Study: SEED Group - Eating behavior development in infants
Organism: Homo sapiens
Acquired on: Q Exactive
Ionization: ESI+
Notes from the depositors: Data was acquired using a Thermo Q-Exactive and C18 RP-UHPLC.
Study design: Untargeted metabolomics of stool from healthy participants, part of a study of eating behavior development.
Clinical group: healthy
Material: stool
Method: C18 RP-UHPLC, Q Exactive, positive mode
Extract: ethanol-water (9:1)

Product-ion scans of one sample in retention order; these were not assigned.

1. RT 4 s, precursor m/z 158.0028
strong (>30%): 125.0025 106.9919 97.0076
medium (5-30%): 78.9972
weak (<5%): 55.9348 128.9506

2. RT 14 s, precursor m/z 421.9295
strong (>30%): 191.0767 112.8957 96.9218
medium (5-30%): 207.0500 80.9479 150.0136 147.1130 285.0804 149.9929 90.9766 353.1339 98.9192 114.8931 223.0244 122.9246 130.0861 233.0869 134.0183 201.9344
weak (<5%): 202.9182 169.9856 185.9596

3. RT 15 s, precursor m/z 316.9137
strong (>30%): 112.8957
medium (5-30%): 114.8930 165.9667 96.9217 181.9617 180.0032 196.0943 143.0313 241.9650 227.1388
weak (<5%): 122.9245 116.8908 191.0770 201.9334 177.9668 249.0607 165.9879 206.0456 169.9861 191.9824 134.0191

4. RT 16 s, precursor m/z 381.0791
strong (>30%): 381.0794
medium (5-30%): 112.8957 313.0656 114.8930 178.0239 242.0181
weak (<5%): 225.9914 165.9671 162.0502 212.9385 297.0916 176.0653 160.0345 193.9961 223.0250 176.0083 140.0683 241.9653 245.9531 181.9607 190.0234 174.0496

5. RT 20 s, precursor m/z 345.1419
strong (>30%): 345.1426 225.1003
medium (5-30%): 192.0396 326.1234 183.0896 195.0739
weak (<5%): 176.0659 308.1122 182.0811 280.1169 173.0421 226.1046 309.1169 165.0543 159.0279 224.1447 136.0758 327.1259 86.0966 148.0754 84.0808 132.1018

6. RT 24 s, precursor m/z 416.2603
strong (>30%): 303.1757
medium (5-30%): 285.1652 304.1777 86.0956 172.0818
weak (<5%): 257.1707 321.1864 275.1812 132.1018 267.1553 70.0646 286.1671

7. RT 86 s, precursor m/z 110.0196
strong (>30%): 87.0040 79.0180
medium (5-30%): 88.0231 56.9652 105.0032 96.0092 100.0242 77.9989 70.0128
weak (<5%): 82.0651 68.9523 72.9372 86.0071 67.0545

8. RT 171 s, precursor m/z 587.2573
strong (>30%): 541.2525 233.0694 277.0952 207.0538
medium (5-30%): 251.0798 163.0276 189.0431 321.1215 497.2258 303.1106 542.2559 347.1378 259.0847 145.0171 365.1479
weak (<5%): 453.1996 409.1742 119.0014 391.1642 181.0383 271.1304 100.9909

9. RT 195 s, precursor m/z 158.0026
strong (>30%): 125.0024 106.9918 97.0075
medium (5-30%): 78.9971

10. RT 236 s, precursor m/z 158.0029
strong (>30%): 125.0024 106.9919 97.0075
medium (5-30%): 78.9971

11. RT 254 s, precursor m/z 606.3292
strong (>30%): 358.1763 606.3286 359.1833 166.0863
medium (5-30%): 180.1018 258.1331 276.1435 301.1538 89.0597 168.1018 230.1383 133.0857 303.1328 257.1282 481.2457
weak (<5%): 357.1692 108.0807 86.0965 341.1485 134.0967 191.0816 212.1281

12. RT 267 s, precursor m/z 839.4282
strong (>30%): 369.1949
medium (5-30%): 467.1624 387.2057 229.0746 351.1841 333.1731 370.1988 527.1994
weak (<5%): 247.0848 447.2424 429.2305 449.1516 355.2641 269.1060 89.0596 468.1627

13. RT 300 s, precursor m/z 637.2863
strong (>30%): 301.1538
medium (5-30%): 391.3034 257.1281 89.0596 637.2855 302.1571 303.1329 390.3005 192.1017 273.1593 429.1631 431.1817 207.1132
weak (<5%): 277.2160 81.0701 329.1485 133.0857 546.3975 273.1230 285.1225 288.1455 93.0698

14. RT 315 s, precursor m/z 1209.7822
strong (>30%): 465.2522 447.2415 819.5084
medium (5-30%): 429.2307 820.5104 466.2546 448.2443
weak (<5%): 411.2229

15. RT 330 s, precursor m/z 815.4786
strong (>30%): 445.2257 427.2205 285.2417
medium (5-30%): 286.2450 446.2295 411.2503 428.2250
weak (<5%): 89.0596 109.1011 81.0698 371.2583 133.0856 95.0853 57.0703 67.0545 71.0857 426.2581

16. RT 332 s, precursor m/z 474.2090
strong (>30%): 405.1616
medium (5-30%): 387.1507 428.1771 423.1719 406.1647
weak (<5%): 410.1663 351.1272

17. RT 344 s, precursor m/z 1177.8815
strong (>30%): 357.2787 358.2820
medium (5-30%): 339.2680 215.1797
weak (<5%): 375.2887 195.1378 359.2855 135.1168 221.1536 321.2571 340.2714 149.1326 243.2104 175.1480 161.1327 247.1687 81.0700 189.1637 355.2627 229.1948 95.0854 147.1167

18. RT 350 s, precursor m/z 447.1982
strong (>30%): 419.1773 401.1669
medium (5-30%): 383.1555 392.1614 437.1876 420.1804 365.1434 402.1698 401.6684
weak (<5%): 392.6635 151.0752 249.1847 442.1929 95.0855 424.1821 81.0700 121.1010 107.0855 189.1636

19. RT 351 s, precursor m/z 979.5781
strong (>30%): 564.3317 343.1651 689.4162
medium (5-30%): 565.3346 180.1018 546.3212 504.3095 506.3268 124.0756 566.3484
weak (<5%): 486.3005 591.3166 690.4203 232.0963 548.3378 344.1680 476.3152

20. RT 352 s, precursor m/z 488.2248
strong (>30%): 419.1773 401.1667
medium (5-30%): 442.1930 437.1877 420.1805
weak (<5%): 365.1427 424.1823 383.1552 402.1698

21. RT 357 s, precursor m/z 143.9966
strong (>30%): 79.0180 88.0231
medium (5-30%): 70.0128 84.9597 56.9652 121.9660
weak (<5%): 102.9701 122.0191 98.0963 81.0144 80.0159 120.0235

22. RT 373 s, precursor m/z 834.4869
strong (>30%): 737.5021
medium (5-30%): 233.0695 207.0539 738.5055 163.0278 251.0796 277.0951 189.0432 89.0597
weak (<5%): 133.0860 119.0017

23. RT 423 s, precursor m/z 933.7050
strong (>30%): 355.2157 337.2044
medium (5-30%): 635.4555 373.2259 356.2189
weak (<5%): 636.4596 338.2072

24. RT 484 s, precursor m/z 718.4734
strong (>30%): 341.3203 95.0855 81.0700 121.1011 718.4789 109.1011 89.0597 135.1167 67.0545 93.0698 149.1325 107.0854 133.1011 401.3410 147.1168 161.1324 119.0855 123.1167
medium (5-30%): 163.1480 105.0699 175.1481 133.0859
